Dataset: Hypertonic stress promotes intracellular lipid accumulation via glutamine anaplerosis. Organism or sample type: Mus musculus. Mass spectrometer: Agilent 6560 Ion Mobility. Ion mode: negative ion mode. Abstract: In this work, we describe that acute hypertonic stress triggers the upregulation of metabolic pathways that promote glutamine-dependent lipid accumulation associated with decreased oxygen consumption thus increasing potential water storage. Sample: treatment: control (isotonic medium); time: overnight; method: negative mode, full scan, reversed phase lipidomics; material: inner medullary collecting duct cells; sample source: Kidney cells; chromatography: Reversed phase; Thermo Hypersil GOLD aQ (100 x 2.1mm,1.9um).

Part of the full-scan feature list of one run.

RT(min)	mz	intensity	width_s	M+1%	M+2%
11.01	313.006	1.2e4	277	-	-
11.01	499.019	1.1e4	332	-	-
11.01	441.011	1.1e4	65	-	-
11.01	231.004	1.1e4	41	-	-
11.01	759.042	1.0e4	247	-	-
11.01	507.022	1.0e4	342	-	-
11.01	637.032	1.0e4	46	-	-
11.01	489.019	9.7e3	107	-	-
11.01	771.044	9.7e3	322	-	-
11.01	767.045	8.8e3	72	-	-
11.01	973.061	8.1e3	213	-	-
11.03	405.015	1.7e4	274	-	-
11.03	330.999	1.3e4	11	-	-
11.03	325.002	1.2e4	93	-	-
11.03	389.010	1.2e4	320	-	-
11.03	597.028	1.1e4	295	-	-
11.03	403.012	1.1e4	133	-	-
11.03	264.991	1.1e4	21	-	-
11.03	711.038	1.0e4	331	-	-
11.03	683.036	9.8e3	187	-	-
11.03	699.038	9.4e3	323	-	-
11.03	731.042	9.0e3	11	-	-
11.03	216.993	8.8e3	7	-	-
11.05	479.021	1.1e4	124	-	-
11.05	525.024	1.1e4	36	-	-
11.06	477.020	1.2e4	327	-	-
11.06	665.035	1.0e4	206	-	-
11.08	849.051	8.7e3	323	-	-
11.13	459.227	1.7e4	14	-	-
11.13	523.471	1.6e4	13	-	-
11.13	511.398	1.6e4	10	-	-
11.13	285.207	1.5e4	12	-	-
11.13	425.362	1.2e4	6	-	-
11.13	327.217	1.1e4	7	-	-
11.13	355.248	1.0e4	7	-	-
11.14	139.007	2.4e4	12	-	-
11.14	538.394	2.3e4	6	-	-
11.14	621.544	2.2e4	11	44	-
11.14	565.519	2.0e4	15	-	-
11.14	663.586	1.9e4	10	-	-
11.14	864.596	1.7e4	7	-	-
11.14	677.568	1.7e4	11	-	-
11.14	495.441	1.7e4	12	-	-
11.14	609.500	1.6e4	6	-	-
11.14	539.395	1.6e4	7	-	-
11.14	545.280	1.5e4	8	-	-
11.14	521.492	1.5e4	13	-	-
11.14	481.427	1.4e4	11	-	-
11.14	692.464	1.4e4	6	-	-
11.14	1211.752	1.4e4	4	-	-
11.14	273.098	1.3e4	12	-	-
11.14	453.394	1.3e4	11	-	-
11.14	601.308	1.2e4	9	-	-
11.14	467.372	1.2e4	10	-	-
11.14	473.237	1.2e4	7	-	-
11.14	439.378	1.2e4	7	-	-
11.14	581.313	1.2e4	7	-	-
11.14	521.257	1.2e4	7	-	-
11.14	477.269	1.1e4	6	-	-
11.14	508.481	1.1e4	10	-	-
11.14	570.278	1.1e4	7	-	-
11.14	425.326	1.1e4	7	-	-
11.14	525.277	1.1e4	4	-	-
11.14	661.575	1.1e4	7	-	-
11.14	626.302	1.1e4	8	-	-
11.14	612.311	1.1e4	5	-	-
11.14	863.692	1.1e4	6	-	-
11.14	271.191	1.0e4	51	-	-
11.14	355.284	1.0e4	8	-	-
11.14	399.274	1.0e4	7	-	-
11.14	411.347	9.9e3	9	-	-
11.14	457.279	9.6e3	6	-	-
11.14	481.348	9.1e3	8	-	-
11.16	155.071	2.3e4	9	-	-
11.16	705.470	2.3e4	6	50	-
11.16	145.050	2.3e4	9	-	-
11.16	185.081	2.2e4	10	-	-
11.16	581.513	2.2e4	10	-	-
11.16	717.470	2.1e4	9	-	-
11.16	747.615	2.0e4	7	-	-
11.16	735.613	2.0e4	10	53	98
11.16	623.556	1.8e4	12	-	-
11.16	813.481	1.8e4	9	-	-
11.16	215.092	1.7e4	9	-	-
11.16	695.595	1.7e4	8	-	-
11.16	129.056	1.7e4	8	-	-
11.16	765.627	1.6e4	10	-	-
11.16	793.655	1.6e4	10	-	-
11.16	431.228	1.6e4	13	-	-
11.16	807.520	1.6e4	8	-	-
11.16	723.609	1.5e4	9	-	-
11.16	665.602	1.5e4	10	-	-
11.16	507.278	1.5e4	9	-	-
11.16	613.319	1.5e4	7	-	-
11.16	809.661	1.5e4	7	-	-
11.16	753.611	1.5e4	9	-	-
11.16	639.555	1.5e4	10	-	-
11.16	445.243	1.4e4	10	-	-
11.16	563.306	1.4e4	9	-	-
11.16	139.076	1.4e4	6	-	-
11.16	403.196	1.4e4	12	-	-
11.16	187.061	1.4e4	9	-	-
11.16	533.294	1.4e4	8	-	-
11.16	577.518	1.4e4	9	-	-
11.16	461.238	1.3e4	9	-	-
11.16	579.498	1.3e4	9	-	-
11.16	199.006	1.3e4	10	-	-
11.16	565.304	1.3e4	6	-	-
11.16	387.202	1.3e4	12	-	-
11.16	705.364	1.3e4	6	-	-
11.16	373.186	1.3e4	14	-	-
11.16	573.282	1.3e4	8	-	-
11.16	591.289	1.3e4	8	-	-
11.16	849.691	1.3e4	8	-	-
11.16	649.609	1.3e4	8	-	-
11.16	733.624	1.3e4	7	-	-
11.16	792.552	1.3e4	4	-	-
11.16	523.272	1.3e4	6	-	-
11.16	449.238	1.3e4	8	-	-
11.16	429.211	1.2e4	9	-	-
11.16	541.278	1.2e4	5	-	-
11.16	523.505	1.2e4	8	-	-
11.16	329.160	1.2e4	13	-	-
11.16	313.238	1.2e4	14	-	-
11.16	663.335	1.2e4	6	-	-
11.16	169.087	1.2e4	6	-	-
11.16	623.339	1.2e4	7	-	-
11.16	485.258	1.2e4	6	-	-
11.16	339.200	1.2e4	8	-	-
11.16	793.685	1.2e4	6	-	-
11.16	563.503	1.2e4	7	-	-
11.16	517.264	1.2e4	9	-	-
11.16	675.346	1.2e4	7	-	-
11.16	694.598	1.2e4	9	-	-
11.16	681.371	1.2e4	5	-	-
11.16	591.532	1.2e4	6	-	-
11.16	689.351	1.2e4	6	-	-
11.16	569.299	1.2e4	4	-	-
11.16	653.329	1.2e4	6	-	-
11.16	706.347	1.1e4	5	-	-
11.16	137.060	1.1e4	7	-	-
11.16	614.312	1.1e4	6	-	-
11.16	610.303	1.1e4	9	-	-
11.16	341.232	1.1e4	9	-	-
11.16	733.388	1.1e4	6	-	-
11.16	903.549	1.1e4	4	-	-
11.16	791.653	1.1e4	6	-	-
11.16	315.144	1.1e4	7	-	-
11.16	369.300	1.1e4	7	-	-
11.16	781.630	1.1e4	8	-	-
11.16	583.308	1.1e4	4	-	-
11.16	571.292	1.1e4	6	-	-
11.16	663.392	1.0e4	6	-	-
11.16	359.170	1.0e4	7	-	-
11.16	830.474	1.0e4	4	-	-
11.16	697.378	1.0e4	4	-	-
11.16	688.345	1.0e4	5	-	-
11.16	701.376	1.0e4	5	-	-
11.16	573.325	1.0e4	5	-	-
11.16	445.206	9.8e3	9	-	-
11.16	828.576	9.8e3	5	-	-
11.16	608.290	9.7e3	5	-	-
11.16	441.321	9.7e3	9	-	-
11.16	588.295	9.4e3	7	-	-
11.16	611.486	9.2e3	7	-	-
11.18	721.628	2.2e4	9	64	-
11.18	511.324	2.2e4	7	-	-
11.18	749.629	2.0e4	9	61	89
11.18	127.040	2.0e4	9	-	-
11.18	777.549	1.9e4	6	-	-
11.18	707.602	1.9e4	10	-	-
11.18	691.587	1.9e4	10	-	-
11.18	649.574	1.8e4	10	-	-
11.18	758.527	1.7e4	6	77	-
11.18	768.556	1.7e4	6	-	-
11.18	869.517	1.6e4	10	-	-
11.18	547.311	1.6e4	10	-	-
11.18	747.384	1.6e4	8	-	-
11.18	273.134	1.6e4	11	-	-
11.18	297.153	1.5e4	9	-	-
11.18	735.645	1.5e4	10	-	-
11.18	265.148	1.5e4	7	-	-
11.18	790.523	1.5e4	5	-	-
11.18	491.285	1.4e4	9	-	-
11.18	561.288	1.4e4	9	-	-
11.18	605.352	1.4e4	6	-	-
11.18	619.316	1.4e4	5	-	-
11.18	587.314	1.4e4	8	-	-
11.18	621.330	1.4e4	6	-	-
11.18	725.588	1.4e4	6	-	-
11.18	563.232	1.4e4	5	-	-
11.18	597.307	1.3e4	7	-	-
11.18	575.345	1.3e4	7	-	-
11.18	723.642	1.3e4	9	-	-
11.18	607.317	1.3e4	6	-	-
11.18	585.309	1.3e4	8	-	-
11.18	865.697	1.3e4	5	-	-
11.18	591.337	1.3e4	7	-	-
11.18	639.345	1.3e4	8	-	-
11.18	749.392	1.3e4	6	-	-
11.18	519.279	1.3e4	7	-	-
11.18	789.540	1.3e4	7	-	-
11.18	549.325	1.3e4	5	-	-
11.18	503.284	1.3e4	10	-	-
11.18	667.547	1.3e4	9	-	-
11.18	487.252	1.3e4	9	-	-
11.18	655.346	1.3e4	6	-	-
11.18	549.281	1.3e4	7	-	-
11.18	661.326	1.3e4	6	-	-
11.18	617.322	1.3e4	7	-	-
11.18	259.118	1.3e4	10	-	-
11.18	635.317	1.2e4	5	-	-
11.18	615.314	1.2e4	8	-	-
11.18	633.322	1.2e4	7	-	-
11.18	501.268	1.2e4	6	-	-
11.18	433.243	1.2e4	7	-	-
11.18	631.315	1.2e4	6	-	-
11.18	717.375	1.2e4	5	-	-
11.18	809.546	1.2e4	6	-	-
11.18	837.675	1.2e4	5	-	-
11.18	645.325	1.2e4	5	-	-
11.18	517.300	1.2e4	5	-	-
11.18	487.288	1.2e4	6	-	-
11.18	299.149	1.2e4	8	-	-
11.18	673.353	1.2e4	5	-	-
11.18	657.350	1.2e4	7	-	-
11.18	327.253	1.2e4	5	-	-
11.18	561.322	1.2e4	7	-	-
11.18	535.312	1.2e4	7	-	-
11.18	643.341	1.2e4	5	-	-
11.18	287.116	1.1e4	14	-	-
11.18	581.545	1.1e4	8	-	-
11.18	559.276	1.1e4	7	-	-
11.18	721.372	1.1e4	7	-	-
11.18	835.677	1.1e4	7	-	-
11.18	567.461	1.1e4	8	-	-
11.18	713.383	1.1e4	6	-	-
11.18	867.691	1.1e4	7	-	-
11.18	317.160	1.1e4	16	-	-
11.18	527.269	1.1e4	6	-	-
11.18	577.319	1.1e4	7	-	-
11.18	671.356	1.1e4	6	-	-
11.18	471.258	1.1e4	8	-	-
11.18	459.254	1.1e4	8	-	-
11.18	731.386	1.1e4	5	-	-
11.18	907.717	1.1e4	7	-	-
11.18	667.586	1.1e4	7	-	-
11.18	761.389	1.1e4	4	-	-
11.18	715.380	1.1e4	6	-	-
11.18	789.420	1.1e4	4	-	-
11.18	735.385	1.1e4	6	-	-
11.18	607.366	1.0e4	6	-	-
11.18	341.184	1.0e4	7	-	-
11.18	369.264	1.0e4	7	-	-
11.18	699.380	1.0e4	6	-	-
11.18	415.196	1.0e4	8	-	-
11.18	683.369	1.0e4	6	-	-
11.18	509.455	1.0e4	9	-	-
11.18	535.269	9.9e3	7	-	-
11.18	429.247	9.9e3	8	-	-
11.18	405.213	9.8e3	7	-	-
11.18	630.313	9.7e3	5	-	-
11.18	299.222	9.7e3	8	-	-
11.18	483.367	9.7e3	8	-	-
11.18	628.319	9.7e3	7	-	-
11.18	664.320	9.5e3	6	-	-
11.19	231.087	2.1e4	12	-	-
11.19	489.271	2.1e4	12	-	-
11.19	719.616	2.0e4	8	51	-
11.19	111.045	1.9e4	9	-	-
11.19	709.594	1.9e4	11	59	64
11.19	766.533	1.8e4	9	-	-
11.19	665.565	1.8e4	10	-	-
11.19	679.619	1.7e4	10	-	-
11.19	605.550	1.7e4	10	-	-
11.19	841.514	1.7e4	13	63	-
11.19	807.660	1.7e4	10	-	-
11.19	553.482	1.6e4	12	-	-
11.19	823.660	1.4e4	9	77	90
11.19	871.542	1.4e4	5	-	-
11.19	579.532	1.4e4	10	-	-
11.19	779.649	1.4e4	11	-	-
11.19	777.654	1.3e4	8	-	-
11.19	415.232	1.3e4	11	-	-
11.19	851.695	1.3e4	6	-	-
11.19	705.600	1.3e4	8	-	-
11.19	447.222	1.3e4	9	-	-
11.19	357.190	1.3e4	11	-	-
11.19	475.255	1.3e4	10	-	-
11.19	383.279	1.2e4	9	-	-
11.19	529.300	1.2e4	7	-	-
11.19	503.244	1.2e4	8	-	-
11.19	539.466	1.2e4	7	-	-
11.19	533.255	1.2e4	5	-	-
11.19	567.305	1.2e4	5	-	-
11.19	547.267	1.2e4	7	-	-
11.19	687.348	1.2e4	6	-	-
11.19	345.155	1.2e4	11	-	-
11.19	637.338	1.2e4	5	-	-
11.19	641.344	1.1e4	7	-	-
11.19	509.420	1.1e4	9	-	-
11.19	568.262	1.1e4	7	-	-
11.19	201.076	1.1e4	6	-	-
11.19	567.498	1.1e4	8	-	-
11.19	525.414	1.0e4	9	-	-
11.19	535.507	1.0e4	7	-	-
11.21	677.602	1.4e4	8	-	-
11.21	767.630	1.4e4	9	-	-
11.21	176.998	1.2e4	124	-	-
11.21	467.409	1.2e4	8	-	-
11.21	489.232	1.1e4	6	-	-
11.21	511.435	1.0e4	10	-	-
11.21	543.283	1.0e4	6	-	-
11.21	810.663	9.5e3	8	-	-
11.23	144.992	2.1e4	110	-	-
11.23	918.546	1.5e4	9	-	-
11.26	129.019	1.3e4	6	-	-
11.26	927.060	8.2e3	64	-	-
11.28	787.047	9.1e3	67	-	-
11.28	823.052	8.4e3	18	-	-
11.29	779.046	9.6e3	61	-	-
11.29	753.044	9.3e3	68	-	-
11.29	403.016	9.2e3	7	-	-
11.29	781.044	8.3e3	7	-	-
11.31	559.027	1.1e4	64	-	-
11.31	664.419	9.7e3	7	-	-
11.31	459.021	9.6e3	13	-	-
11.31	393.014	9.2e3	9	-	-
11.31	260.997	7.6e3	6	-	-
11.33	417.012	1.2e4	63	-	-
11.33	335.005	1.0e4	24	-	-
11.33	257.003	9.8e3	49	-	-
11.33	267.005	9.3e3	23	-	-
11.33	1449.066	8.8e3	11	-	-
11.33	266.988	8.7e3	21	-	-
11.33	869.053	8.4e3	66	-	-
11.34	813.536	1.7e4	10	48	-
11.34	431.011	1.1e4	20	-	-
11.34	607.031	1.0e4	65	-	-
11.34	311.005	8.6e3	38	-	-
11.36	685.529	1.7e4	9	48	-
11.36	369.004	1.2e4	15	-	-
11.36	419.013	1.1e4	64	-	-
11.36	1475.073	1.1e4	15	91	55
11.36	409.012	1.1e4	34	-	-
11.36	321.008	1.0e4	49	-	-
11.36	219.004	8.5e3	21	-	-
11.38	269.001	1.4e4	65	-	-
11.38	194.989	1.2e4	52	-	-
11.38	529.024	1.2e4	66	-	-
11.38	298.996	1.2e4	13	-	-
11.38	361.009	1.1e4	64	-	-
11.38	349.008	1.1e4	11	-	-
11.38	507.022	1.0e4	13	-	-
11.38	549.022	9.9e3	65	-	-
11.38	347.007	9.0e3	15	-	-
11.38	279.003	8.4e3	45	-	-
11.39	867.536	2.1e4	18	53	-
11.39	259.001	1.2e4	64	-	-
11.39	389.010	1.2e4	64	-	-
11.39	497.021	1.2e4	65	-	-
11.39	499.018	1.2e4	66	-	-
11.39	359.005	1.2e4	18	-	-
11.39	241.006	1.0e4	15	-	-
11.39	297.001	1.0e4	11	-	-
11.39	365.010	1.0e4	12	-	-
11.39	711.039	9.8e3	65	-	-
11.39	263.003	9.4e3	34	-	-
11.39	751.044	9.4e3	59	-	-
11.39	228.991	7.9e3	40	-	-
11.41	405.014	1.4e4	64	-	-
11.41	345.009	1.1e4	23	-	-
11.41	481.019	1.1e4	18	-	-
11.41	254.987	1.1e4	23	-	-
11.41	543.026	1.0e4	65	-	-
11.41	759.043	9.6e3	68	-	-
11.41	162.983	9.4e3	18	-	-
11.41	273.014	8.9e3	12	-	-
11.43	341.005	1.5e4	64	-	-
11.43	236.997	1.4e4	50	-	-
11.43	437.017	1.2e4	64	-	-
11.43	383.011	1.2e4	67	-	-
11.43	317.003	1.2e4	45	-	-
11.43	242.988	1.1e4	13	-	-
11.43	451.013	1.1e4	5	-	-
11.43	469.019	1.1e4	67	-	-
11.43	449.015	1.1e4	66	-	-
11.43	563.025	1.1e4	65	-	-
11.43	475.019	1.0e4	66	-	-
11.43	276.993	1.0e4	12	-	-
11.43	387.014	9.7e3	16	-	-
11.43	220.985	9.6e3	27	-	-
11.43	303.002	9.4e3	48	-	-
11.43	377.012	9.0e3	7	-	-
11.43	353.009	9.0e3	14	-	-
11.43	209.003	9.0e3	27	-	-
11.43	212.998	8.6e3	14	-	-
11.44	280.999	1.3e4	60	-	-
11.44	757.502	1.3e4	9	55	-
11.44	355.012	1.3e4	64	-	-
